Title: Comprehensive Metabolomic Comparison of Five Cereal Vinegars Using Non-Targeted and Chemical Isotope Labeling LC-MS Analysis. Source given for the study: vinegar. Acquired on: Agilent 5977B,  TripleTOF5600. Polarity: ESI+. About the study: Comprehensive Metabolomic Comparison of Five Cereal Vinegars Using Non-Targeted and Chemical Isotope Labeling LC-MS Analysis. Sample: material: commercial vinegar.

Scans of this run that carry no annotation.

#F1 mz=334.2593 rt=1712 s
67.0573 10
109.1044 11
146.1045 4
155.1108 4
199.1337 100

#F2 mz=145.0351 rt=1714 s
60.9903 25
62.9292 4
62.9344 30
62.9852 100
71.0486 14
71.0670 9
73.0684 14
84.9587 40
85.9343 30
91.0551 21
99.0424 32
104.0095 33
115.0566 17
116.0548 17

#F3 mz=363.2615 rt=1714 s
135.0917 7
149.0283 5
160.9882 15
217.0508 45
219.1490 6
251.0446 12
261.0428 34
317.2617 27
345.2539 100

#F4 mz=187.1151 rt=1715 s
55.9373 79
56.9443 44
56.9505 8
59.9309 41
71.0653 5
71.9292 14
72.0861 14
72.9397 100
89.9432 16
100.9306 31
100.9568 22
101.9718 23

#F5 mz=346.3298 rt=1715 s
98.9814 39
98.9905 20
284.2918 100

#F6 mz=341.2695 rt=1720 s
79.0562 56
91.0558 29
93.0696 23
141.1264 7
151.0568 30
152.0628 74
165.0707 58
166.0782 15
167.0854 39
182.0722 16
215.0254 26
229.0475 100
247.0484 57
277.2143 10

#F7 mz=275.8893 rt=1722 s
56.9693 13
57.9406 27
74.9300 15
84.9580 33
84.9671 16
113.9451 29
116.9299 39
130.8901 20
144.9884 32
148.9066 98
160.9568 45
172.8692 12
186.8918 55
193.9154 37
257.2653 100

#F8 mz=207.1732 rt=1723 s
115.0021 10
118.9953 10
123.0786 10
123.1138 7
147.8959 15
178.0767 44
190.9973 100
207.1735 22

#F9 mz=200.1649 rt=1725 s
55.9377 63
56.0511 34
67.0553 25
71.9324 23
72.0508 13
72.9388 100
84.0508 28
84.0790 7
89.9455 7
111.0443 24
113.9692 24
126.0889 51
128.9479 26
154.0868 47
156.1007 19
182.1139 36

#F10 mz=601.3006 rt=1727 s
331.1852 5
387.2493 3
403.2457 31
445.2913 10
511.2487 1
511.2755 4
601.3016 100

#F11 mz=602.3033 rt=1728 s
403.2568 2
404.2263 3
404.2432 16
446.2952 4
512.2690 14
602.3007 100

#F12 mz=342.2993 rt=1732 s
55.9383 5
84.9621 27
93.0729 14
109.0599 15
127.0010 33
167.0702 28
229.1167 11
296.2306 100
301.1461 13

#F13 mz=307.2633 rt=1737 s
55.0194 6
56.9736 25
57.0738 13
75.0028 22
82.9898 100
84.9614 31
109.1003 26
111.0788 58
113.8698 27
121.0617 19
131.0835 15
145.8632 31
152.9080 21
161.1359 21
184.8900 23
185.0080 11
219.8293 25
220.8642 63
233.1673 13
307.2589 59

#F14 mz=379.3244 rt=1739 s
55.0571 25
73.0675 100
74.0668 58
201.0585 63
204.9643 96
248.9482 18
279.0918 37

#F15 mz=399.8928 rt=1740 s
74.9314 10
75.0053 5
118.9254 24
172.8564 22
172.8663 34
174.8617 100
264.8538 18
264.8676 18
266.8637 50

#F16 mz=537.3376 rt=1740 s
73.0507 2
147.0635 8
148.0671 6
187.0500 3
221.0826 5
249.9802 2
259.1199 14
265.0172 3
281.0504 23
282.0490 22
301.1700 2
327.9494 3
327.9671 15
327.9815 2
341.0055 6
342.0251 5
399.9878 2
416.0462 13
504.0917 3
504.1144 10
520.1337 6
537.3396 100

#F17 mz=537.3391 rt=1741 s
73.0473 3
147.0639 11
148.0643 8
187.0501 4
221.0835 5
222.0717 2
259.1155 8
265.0115 4
281.0505 52
282.0480 43
326.9609 18
327.9659 12
341.0107 2
342.0240 7
415.0290 7
416.0344 23
504.1034 19
520.1351 7
537.3370 100

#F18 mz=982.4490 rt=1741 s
69.0361 2
155.0691 10
173.0807 2
241.1040 9
241.1189 2
327.1477 4
345.1548 5
413.1903 1
431.1881 16
449.2022 1
517.2325 14
535.2261 3
535.2540 6
603.2709 2
775.3133 9
775.3459 5
793.3847 5
861.3424 4
879.4022 9
965.3951 5
965.4609 2
982.4510 100

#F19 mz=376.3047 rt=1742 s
57.0729 5
72.0471 14
118.0485 37
130.0899 6
198.0403 9
282.2733 3
282.2835 11
294.2757 11
295.2182 6
295.2291 9
310.2621 37
312.2851 9
322.2607 6
328.2930 12
358.3027 19
376.3051 100

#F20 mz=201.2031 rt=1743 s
55.9379 44
56.9449 80
71.9329 4
72.9387 44
73.9420 4
97.9697 100
100.9349 40
100.9675 15
115.0483 21
127.0876 17
141.9647 24
201.2026 28

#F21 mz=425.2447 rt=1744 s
211.0457 4
249.0631 15
253.0969 6
253.1069 3
267.0820 7
267.1049 16
283.1030 5
307.1339 15
319.1453 33
323.1651 19
323.1781 6
324.2178 6
337.1504 11
337.1725 15
343.1969 4
355.1505 8
355.1675 32
363.2468 4
365.1948 8
389.2320 18
407.2234 16
425.2429 100

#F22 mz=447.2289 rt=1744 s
73.0509 13
85.1024 18
119.0838 17
147.0651 7
149.0225 100
167.0379 10
207.0307 77
209.0249 17
223.0570 23
277.0744 26
296.9201 27
341.0121 14
341.0316 22
343.0061 58

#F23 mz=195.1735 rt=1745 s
70.0654 15
77.0420 77
78.0438 24
80.0490 8
80.0614 12
84.9594 8
89.0424 8
98.0624 20
107.0464 37
107.0526 14
108.0526 100
109.0591 5
116.9941 19
132.0732 26
135.0403 29
135.0453 5
136.0484 81
139.1094 40
149.1085 11
165.0687 11
177.0967 24

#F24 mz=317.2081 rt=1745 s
84.9568 61
112.8962 17
156.8838 62
189.0681 45
230.8915 100

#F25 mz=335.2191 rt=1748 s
105.0335 7
149.0222 100
173.0501 17
261.0615 43

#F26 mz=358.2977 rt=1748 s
77.0404 4
87.0421 9
115.0350 9
152.0619 23
165.0681 17
203.8484 7
228.0954 5
229.0480 20
265.0695 5
341.0916 100

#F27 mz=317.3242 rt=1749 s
57.0743 1
70.0630 7
88.0715 2
95.0801 9
106.0833 1
142.9791 3
169.0972 5
255.2196 2
257.1486 2
275.8076 4
317.3215 100

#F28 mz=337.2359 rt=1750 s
190.9656 3
337.2315 100

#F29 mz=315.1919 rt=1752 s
84.9587 14
179.0788 7
187.1128 100
232.8884 16
266.0102 17
269.1891 34
282.0582 35

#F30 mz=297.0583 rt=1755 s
59.9925 7
73.0486 12
76.9519 4
88.0224 17
116.0538 15
148.0239 11
164.9798 4
176.9846 8
178.9945 11
190.9978 38
202.9985 9
205.0070 6
205.0172 14
207.0272 28
248.9883 64
265.0191 62
267.0020 6
281.0513 100

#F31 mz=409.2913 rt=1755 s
81.0737 6
149.0197 2
337.2261 16
363.1412 10
409.2922 100

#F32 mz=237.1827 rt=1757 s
55.9339 12
56.9678 4
73.0479 5
91.0561 29
98.9752 30
115.0528 44
131.0863 41
132.9002 100
133.9138 12
139.1193 13
145.0768 6
149.9041 23
160.9148 7
163.0319 20
165.0644 45
165.8993 71
167.9192 41
177.9190 33
179.0826 21
181.1243 43
191.0808 23
207.0325 8

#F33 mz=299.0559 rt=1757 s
72.0837 10
81.0712 7
88.0239 14
95.0877 7
116.0549 73
118.9176 8
174.9742 15
178.9806 40
191.0066 5
193.0027 34
248.9837 18
250.9793 79
267.0129 19
267.0227 18
283.0504 100

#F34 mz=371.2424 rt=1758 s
73.0485 30
129.0541 10
178.9655 5
206.9965 8
207.0313 4
222.9387 13
248.9923 17
250.9684 52
265.0182 18
266.9991 100
268.9789 7
281.0551 21
355.0731 44

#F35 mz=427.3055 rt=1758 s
55.0528 7
55.0612 22
73.0684 53
133.0622 100
147.1035 79
263.2368 64

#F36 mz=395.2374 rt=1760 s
182.9323 10
395.2335 100

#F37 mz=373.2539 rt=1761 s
73.0482 29
75.0433 6
149.0415 5
178.9647 6
179.9734 4
209.0275 8
209.0403 7
224.9291 16
249.9879 9
250.9770 26
251.9670 9
252.9657 49
267.0003 35
267.0208 10
267.9994 26
268.9952 100
270.9892 4
283.0444 12
355.0848 9
357.0689 58

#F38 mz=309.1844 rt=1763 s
55.0562 5
79.0600 4
81.0351 5
84.9602 5
123.0414 8
123.0541 8
137.0919 8
151.0746 30
163.1140 5
179.1449 5
193.1229 100
221.8543 5
291.1568 8
291.1974 36

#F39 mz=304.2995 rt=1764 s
58.0693 9
69.0730 11
72.9410 21
85.0649 16
91.0552 100
128.8695 20
143.8609 26
144.8659 20
169.0987 17
172.8605 74
179.0940 20
181.1004 8
190.8712 18
204.8925 19
211.1496 11
212.2413 50
217.0625 13
217.8555 16
251.1689 9
251.1765 10
262.8617 13
269.1855 14

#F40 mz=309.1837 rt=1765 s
123.0441 13
151.0753 15
193.1214 100
291.2015 9

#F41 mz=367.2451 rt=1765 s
56.9662 3
74.9307 2
98.9547 4
98.9753 8
149.0133 36
156.8889 8
271.2131 3
307.8521 6
367.2415 100

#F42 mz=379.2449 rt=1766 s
319.2264 7
361.0837 8
379.2502 100

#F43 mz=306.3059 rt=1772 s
58.0678 5
59.0719 2
65.0417 1
66.0434 1
91.0549 18
92.0584 20
93.0610 5
170.9968 1
171.1401 1
212.2397 4
213.2396 17
214.2445 17
306.3071 100

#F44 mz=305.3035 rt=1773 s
58.0680 7
59.0706 1
65.0406 2
91.0552 32
92.0583 18
212.2367 13
213.2398 26
305.3030 100

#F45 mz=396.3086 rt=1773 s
55.9377 5
57.0748 21
69.0713 9
96.0459 100
105.0372 14
149.0218 13
149.0351 13
193.9659 20
221.9643 39
278.0101 24
280.2394 18
355.2370 20
379.3102 7

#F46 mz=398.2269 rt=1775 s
72.0808 33
293.1736 100
357.1319 74

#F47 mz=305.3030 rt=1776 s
58.0685 8
91.0547 30
92.0587 23
212.2347 2
212.2411 4
212.2477 3
213.2354 29
264.8354 4
305.3046 100

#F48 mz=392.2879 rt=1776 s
57.0695 5
121.0279 10
149.0235 100
150.0255 53
168.0318 7

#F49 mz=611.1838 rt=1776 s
73.0479 8
148.0676 9
221.0746 4
221.0864 30
222.0803 5
222.0924 5
266.9940 12
267.0046 20
268.0004 36
281.0614 15
282.0451 44
327.9748 10
355.0670 94
355.0908 7
356.0598 50
356.0809 95
400.9890 14
401.9795 14
416.0276 11
611.1779 100

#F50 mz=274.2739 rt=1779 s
70.0691 7
71.0850 7
77.0403 4
88.0743 11
102.0937 6
173.0469 8
201.0484 82
256.2604 13
274.2771 100

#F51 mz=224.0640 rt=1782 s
67.9395 5
73.0476 8
75.0282 6
96.9376 12
161.9511 10
163.9629 4
165.9806 6
176.9754 4
188.0649 5
191.0045 8
192.0000 73
207.0374 9
208.0339 100

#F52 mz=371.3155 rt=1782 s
73.0490 33
147.0698 5
149.0480 4
178.9607 5
205.0181 6
222.9313 5
248.9890 24
250.9679 48
265.0102 5
265.0238 5
266.9977 100
268.9811 6
281.0497 20
355.0685 33

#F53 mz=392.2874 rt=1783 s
57.0750 12
58.0814 5
71.0909 10
113.1353 8
149.0223 100
150.0204 19
150.0287 37
167.0352 17
222.9664 11

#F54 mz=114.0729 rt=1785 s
53.9454 5
55.9387 26
57.9374 7
65.0399 6
72.9379 100
73.0490 31

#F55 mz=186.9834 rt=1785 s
55.9381 100
56.9440 61
59.9340 24
59.9423 5
72.9403 53
97.9637 46
97.9724 37
100.9284 13
100.9622 19
116.9547 10
117.9392 14
128.9605 21
141.9628 11
145.9424 30

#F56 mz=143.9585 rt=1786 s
56.0527 7
57.9379 100
58.9459 27
69.0760 4
70.0695 21
77.0410 44
79.0583 40
84.9595 28
85.9403 32
98.0620 37
98.1021 7
98.9590 15
103.0621 38
115.0589 11
126.9707 11
128.0536 34
142.0702 6

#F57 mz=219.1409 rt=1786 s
55.0583 19
76.9296 15
78.0527 15
107.0909 18
109.0708 4
117.0696 5
145.1023 5
161.1207 5
201.1294 100
203.1438 24

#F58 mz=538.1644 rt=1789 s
147.0648 54
148.0736 4
208.0286 5
223.0572 20
281.0477 33
282.0392 28
283.0551 100
326.9540 60
327.9618 6
341.0085 18
505.0733 22
505.1119 78
538.1708 31

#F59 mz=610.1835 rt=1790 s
73.0468 5
147.0560 4
147.0702 5
221.0859 19
266.9969 33
281.0509 30
326.9758 4
355.0667 100
384.9505 7
384.9607 6
400.9927 9
415.0217 6
415.0452 4
577.1226 7
610.1861 61

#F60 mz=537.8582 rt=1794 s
73.0467 10
89.0578 9
131.0703 22
147.0665 25
147.0999 32
149.0620 15
207.0307 41
260.1505 15
281.0419 100
281.0551 36
282.0535 48
283.0362 50
283.0497 56
299.0633 27
301.0618 17
328.9623 13
343.0002 13
343.0133 9
357.1522 18
417.0077 10
417.0283 68
505.1029 86
